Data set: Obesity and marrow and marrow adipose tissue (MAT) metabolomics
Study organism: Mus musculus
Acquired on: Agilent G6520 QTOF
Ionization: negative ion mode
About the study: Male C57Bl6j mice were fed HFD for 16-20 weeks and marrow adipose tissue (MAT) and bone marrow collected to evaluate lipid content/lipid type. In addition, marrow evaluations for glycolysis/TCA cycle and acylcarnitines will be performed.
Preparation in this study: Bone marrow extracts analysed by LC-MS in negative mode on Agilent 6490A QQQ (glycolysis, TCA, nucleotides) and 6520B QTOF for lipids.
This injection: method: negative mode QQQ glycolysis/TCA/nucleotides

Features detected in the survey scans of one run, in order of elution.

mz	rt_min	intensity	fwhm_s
330.922	15.25	5.4e2	13
350.865	15.25	4.6e2	21
209.935	15.26	8.0e2	48
446.232	15.26	6.0e2	5
504.284	15.26	4.5e2	8
250.974	15.26	3.9e2	11
329.091	15.28	4.7e2	13
347.084	15.29	6.4e2	6
605.345	15.29	3.9e2	17
514.286	15.29	3.5e2	9
227.202	15.31	6.6e2	61
637.337	15.31	5.6e2	47
412.827	15.31	5.4e2	25
130.993	15.31	3.8e2	7
272.887	15.33	8.5e2	34
352.859	15.33	7.2e2	68
253.020	15.34	4.1e2	7
419.217	15.36	4.8e2	14
673.343	15.36	4.4e2	5
473.270	15.38	5.3e2	6
516.286	15.38	4.5e2	16
335.905	15.39	6.5e2	46
499.276	15.39	4.5e2	16
529.292	15.43	8.5e2	57
153.869	15.43	5.9e2	82
532.311	15.43	4.8e2	49
168.989	15.43	4.6e2	8
462.268	15.44	7.4e2	12
527.277	15.44	6.1e2	8
253.024	15.44	5.0e2	7
473.265	15.44	4.8e2	9
341.032	15.44	4.6e2	18
445.239	15.44	4.5e2	21
214.914	15.44	4.1e2	18
198.955	15.46	8.4e2	96
209.936	15.46	6.9e2	7
671.335	15.46	5.3e2	35
471.262	15.46	4.7e2	30
304.061	15.46	3.7e2	20
270.903	15.48	7.0e2	9
314.906	15.48	5.9e2	48
367.887	15.48	4.4e2	5
253.218	15.48	4.0e2	5
350.863	15.48	3.9e2	12
257.929	15.49	6.3e2	24
474.843	15.49	3.7e2	10
517.277	15.51	6.7e2	57
664.343	15.53	3.5e2	21
290.908	15.54	7.8e2	35
276.049	15.54	4.3e2	7
155.865	15.54	3.8e2	13
635.357	15.56	7.8e2	105
136.891	15.56	6.7e2	75
367.064	15.56	3.5e2	15
365.891	15.58	8.3e2	56
471.943	15.58	6.1e2	33
338.897	15.58	4.8e2	14
514.294	15.58	4.0e2	11
347.090	15.58	3.8e2	8
168.989	15.58	3.8e2	28
505.272	15.59	5.5e2	11
250.980	15.59	4.8e2	23
347.086	15.59	4.5e2	15
442.866	15.61	6.2e2	29
211.932	15.61	5.3e2	11
516.286	15.61	4.2e2	6
491.276	15.63	4.6e2	17
579.332	15.63	3.7e2	28
196.905	15.63	3.4e2	8
445.232	15.64	4.7e2	10
486.252	15.66	6.3e2	9
330.923	15.66	5.0e2	8
472.249	15.68	7.9e2	15
418.235	15.68	6.1e2	13
421.223	15.68	5.6e2	19
673.340	15.68	4.4e2	18
729.356	15.68	4.2e2	6
368.885	15.68	3.7e2	11
473.272	15.69	6.3e2	18
502.271	15.69	5.7e2	16
329.092	15.69	5.2e2	27
420.230	15.69	4.1e2	8
388.134	15.71	6.3e2	34
727.364	15.71	4.4e2	29
664.334	15.71	4.3e2	14
514.299	15.71	3.9e2	16
371.869	15.73	4.8e2	33
201.802	15.73	4.4e2	27
485.268	15.74	5.2e2	40
116.072	15.74	5.1e2	5
372.867	15.78	5.3e2	21
516.283	15.78	5.1e2	6
419.215	15.78	4.2e2	7
338.899	15.78	4.1e2	7
661.365	15.78	3.9e2	10
195.903	15.79	4.3e2	11
474.251	15.81	4.7e2	7
253.217	15.81	4.6e2	28
637.339	15.83	4.7e2	28
310.105	15.83	4.4e2	5
136.935	15.83	4.2e2	28
270.900	15.84	7.7e2	13
198.957	15.84	7.6e2	17
471.946	15.84	3.9e2	14
235.921	15.84	3.9e2	16
499.278	15.86	3.9e2	4
257.934	15.88	5.2e2	6
330.918	15.88	5.2e2	18
176.045	15.89	5.8e2	9
446.233	15.89	5.7e2	10
276.051	15.89	3.9e2	23
352.862	15.91	6.8e2	27
491.266	15.91	5.9e2	29
430.836	15.91	5.4e2	7
502.276	15.91	5.3e2	12
527.281	15.93	5.5e2	16
132.869	15.93	5.0e2	7
531.305	15.93	4.9e2	15
445.235	15.93	4.8e2	15
486.255	15.94	7.6e2	34
257.928	15.94	6.6e2	16
116.073	15.94	5.4e2	7
227.202	15.94	3.9e2	9
532.312	15.94	3.6e2	9
367.885	15.96	4.7e2	11
293.895	15.97	8.1e2	8
259.922	15.97	5.3e2	9
434.299	15.97	5.0e2	39
458.227	15.97	4.6e2	14
460.237	15.97	4.5e2	16
699.359	15.97	3.9e2	14
311.169	15.97	3.8e2	6
347.086	15.99	4.6e2	12
341.032	15.99	4.4e2	16
388.135	15.99	4.0e2	10
260.918	15.99	3.5e2	16
330.922	16.01	4.9e2	7
663.347	16.02	5.5e2	28
442.867	16.02	4.2e2	8
416.267	16.04	4.1e2	19
326.018	16.06	5.2e2	33
449.292	16.06	4.7e2	22
397.864	16.06	4.1e2	6
474.249	16.07	4.6e2	10
367.889	16.07	4.5e2	5
499.273	16.07	4.4e2	17
447.266	16.07	3.7e2	10
347.091	16.07	3.6e2	9
253.022	16.09	6.0e2	12
235.920	16.09	4.2e2	7
471.939	16.09	3.9e2	11
365.888	16.11	6.7e2	19
460.230	16.11	4.4e2	8
291.099	16.11	4.3e2	9
527.279	16.11	4.3e2	31
350.863	16.11	4.3e2	7
543.288	16.11	3.9e2	13
727.350	16.12	4.7e2	6
529.298	16.14	7.3e2	10
331.110	16.14	6.2e2	13
130.993	16.14	6.0e2	40
490.279	16.16	7.0e2	56
272.883	16.16	5.9e2	7
279.236	16.16	5.5e2	16
663.339	16.16	5.2e2	10
471.947	16.16	3.8e2	6
335.903	16.17	7.1e2	65
326.025	16.17	5.1e2	17
316.064	16.17	4.4e2	13
330.922	16.19	4.9e2	8
430.833	16.19	4.7e2	21
253.014	16.19	4.3e2	8
514.290	16.19	3.9e2	15
339.034	16.21	8.4e2	6
673.338	16.21	5.1e2	28
458.222	16.21	4.3e2	9
397.867	16.21	3.6e2	6
338.895	16.22	4.4e2	21
464.267	16.22	4.2e2	11
275.108	16.22	3.5e2	6
637.335	16.24	5.9e2	16
531.307	16.24	5.0e2	10
250.979	16.24	4.9e2	17
253.220	16.24	4.4e2	7
211.932	16.24	3.8e2	5
261.057	16.24	3.8e2	10
419.214	16.26	7.3e2	17
269.247	16.26	3.8e2	8
325.177	16.27	7.4e2	40
209.935	16.27	7.0e2	96
471.257	16.27	6.0e2	30
472.246	16.27	6.0e2	9
116.072	16.27	4.8e2	22
471.943	16.29	4.4e2	8
345.089	16.31	7.6e2	21
474.842	16.31	6.5e2	16
176.047	16.31	6.2e2	15
671.333	16.31	5.6e2	77
491.280	16.31	4.6e2	14
259.925	16.31	4.3e2	29
699.346	16.31	4.1e2	15
270.901	16.32	6.9e2	52
516.283	16.32	4.9e2	8
235.923	16.32	4.1e2	13
347.089	16.32	3.9e2	17
727.361	16.32	3.9e2	33
517.280	16.34	7.1e2	44
367.884	16.34	5.3e2	20
314.909	16.34	4.2e2	12
368.882	16.34	4.0e2	16
136.935	16.36	5.3e2	22
371.865	16.36	4.7e2	9
485.263	16.36	4.6e2	10
444.866	16.36	3.8e2	11
365.890	16.37	7.7e2	36
504.290	16.37	6.6e2	43
579.331	16.37	4.5e2	33
419.217	16.37	4.3e2	10
397.866	16.37	3.8e2	6
290.907	16.39	8.2e2	31
272.886	16.39	7.8e2	42
421.225	16.39	6.0e2	28
330.928	16.39	4.7e2	6
460.230	16.39	4.7e2	8
412.826	16.39	4.7e2	9
257.929	16.41	6.2e2	20
446.238	16.41	5.9e2	59
471.263	16.41	4.0e2	19
259.920	16.41	3.6e2	7
458.220	16.42	4.9e2	13
697.346	16.42	4.1e2	13
227.200	16.42	3.9e2	20
402.996	16.44	6.7e2	40
418.230	16.44	6.1e2	35
486.256	16.44	6.1e2	24
534.806	16.44	3.4e2	20
339.031	16.46	8.1e2	7
530.319	16.46	7.2e2	17
442.866	16.46	5.9e2	23
326.019	16.46	4.9e2	19
412.822	16.46	4.0e2	9
460.238	16.46	3.6e2	9
279.232	16.47	6.8e2	40
514.299	16.47	3.6e2	9
473.266	16.49	6.7e2	47
663.337	16.49	4.5e2	17
372.863	16.49	4.2e2	16
485.270	16.51	4.1e2	16
544.302	16.51	3.6e2	14
274.054	16.52	8.4e2	43
311.171	16.52	4.6e2	25
155.946	16.52	4.3e2	7
440.872	16.52	4.2e2	25
371.871	16.52	3.7e2	8
516.289	16.52	3.6e2	18
257.932	16.56	8.3e2	13
59.014	16.56	5.5e2	12
513.296	16.57	8.5e2	21
291.093	16.57	4.7e2	8
477.261	16.57	3.7e2	26
505.284	16.60	5.8e2	13
116.072	16.65	3.9e2	7
531.299	16.67	5.7e2	20
168.988	16.67	5.1e2	10
136.893	16.67	4.2e2	23
290.910	16.70	6.5e2	19
256.239	16.72	6.2e2	7
198.957	16.72	5.3e2	9
136.936	16.72	4.4e2	8
527.281	16.72	4.2e2	7
172.833	16.75	7.6e2	5
329.028	16.75	5.6e2	10
418.228	16.75	4.8e2	41
330.926	16.75	4.7e2	12
325.181	16.75	4.0e2	10
313.908	16.75	3.9e2	14
663.347	16.77	4.2e2	17
253.025	16.77	4.2e2	5
530.322	16.79	8.3e2	9
198.953	16.79	7.5e2	17
367.883	16.79	5.2e2	19
119.033	16.79	4.2e2	19
697.352	16.79	3.7e2	9
365.887	16.82	6.1e2	7
532.317	16.82	5.5e2	10
397.864	16.82	4.4e2	12
460.232	16.84	5.7e2	23
531.296	16.85	6.0e2	12
329.089	16.85	5.1e2	15
341.033	16.85	3.7e2	11
528.294	16.85	3.5e2	7
345.092	16.87	7.2e2	49
579.329	16.87	4.6e2	14
358.156	16.87	4.5e2	9
491.273	16.87	3.9e2	19
471.943	16.89	7.5e2	46
274.054	16.89	5.7e2	18
172.833	16.89	5.6e2	4
313.906	16.89	4.0e2	12
257.931	16.90	8.2e2	9
170.832	16.90	7.3e2	5
419.217	16.90	4.6e2	13
505.278	16.92	7.4e2	16
490.280	16.92	7.2e2	51
289.910	16.92	6.8e2	21
330.920	16.92	6.4e2	60
471.257	16.92	4.8e2	23
326.024	16.92	4.6e2	16
290.905	16.94	6.1e2	17
442.866	16.94	4.7e2	25
491.270	16.94	4.5e2	22
315.046	16.95	8.7e2	15
256.239	16.95	7.4e2	8
225.072	16.95	6.8e2	10
279.236	16.95	6.3e2	13
284.270	16.95	5.3e2	5
372.867	16.95	4.4e2	21
291.087	16.97	8.6e2	9
259.926	16.97	5.4e2	22
697.356	16.97	4.1e2	12
430.840	16.97	4.1e2	8
404.990	16.97	3.7e2	7
505.285	16.99	5.8e2	16
544.296	16.99	3.8e2	9
513.293	17.00	7.0e2	12
474.838	17.00	4.9e2	10
529.293	17.02	8.3e2	37
161.045	17.02	5.7e2	7
347.088	17.02	4.3e2	20
534.810	17.02	4.2e2	11
130.992	17.04	5.3e2	54
499.278	17.04	4.7e2	26
661.373	17.04	4.0e2	10
176.046	17.04	3.5e2	5
504.301	17.05	6.3e2	16
291.083	17.07	7.3e2	8
344.004	17.07	6.2e2	8
499.282	17.07	5.7e2	22
517.271	17.07	4.9e2	8
460.235	17.07	4.2e2	20
458.225	17.07	3.7e2	6
211.056	17.09	8.7e2	10
472.253	17.09	7.3e2	29
293.890	17.09	7.1e2	20
314.905	17.09	6.3e2	38
290.909	17.09	6.2e2	23
250.978	17.09	5.7e2	8
177.039	17.09	4.3e2	11
419.210	17.09	3.9e2	12
473.266	17.12	5.5e2	33
168.985	17.12	5.3e2	15
486.255	17.12	5.0e2	18
329.092	17.12	4.3e2	14
532.312	17.12	4.2e2	14
663.346	17.12	3.7e2	10
168.989	17.14	6.4e2	30
279.233	17.14	6.0e2	19
673.337	17.14	4.7e2	18
477.261	17.14	3.7e2	15
176.048	17.14	3.6e2	17
472.246	17.15	6.1e2	14
367.890	17.15	4.8e2	8
402.998	17.15	4.4e2	7
260.919	17.15	4.3e2	15
440.874	17.17	5.2e2	26
289.910	17.19	7.3e2	10
365.890	17.20	7.7e2	20
274.053	17.20	6.1e2	7
116.072	17.20	4.1e2	20
637.342	17.22	6.3e2	52
412.827	17.22	5.4e2	71
315.049	17.22	4.9e2	10
195.997	17.22	4.6e2	7
513.298	17.23	8.7e2	44
473.270	17.23	6.3e2	50
477.264	17.23	5.6e2	11
256.235	17.25	7.1e2	26
532.316	17.25	5.3e2	10
474.266	17.25	3.9e2	7
449.294	17.27	4.1e2	18
434.297	17.27	3.8e2	9
579.331	17.27	3.7e2	21
259.926	17.27	3.7e2	11
504.294	17.28	7.1e2	52
318.983	17.28	6.7e2	10
591.335	17.28	3.7e2	6
198.954	17.30	8.2e2	30
505.279	17.30	6.1e2	21
531.305	17.30	4.6e2	30
464.268	17.30	4.5e2	29
515.282	17.32	7.2e2	10
517.289	17.32	7.2e2	8
418.234	17.32	5.1e2	10
71.015	17.33	6.0e2	9
236.988	17.35	7.0e2	6
671.332	17.35	5.3e2	11
486.255	17.35	5.0e2	12
502.262	17.35	4.4e2	14
471.943	17.35	4.2e2	9
534.814	17.35	3.9e2	15
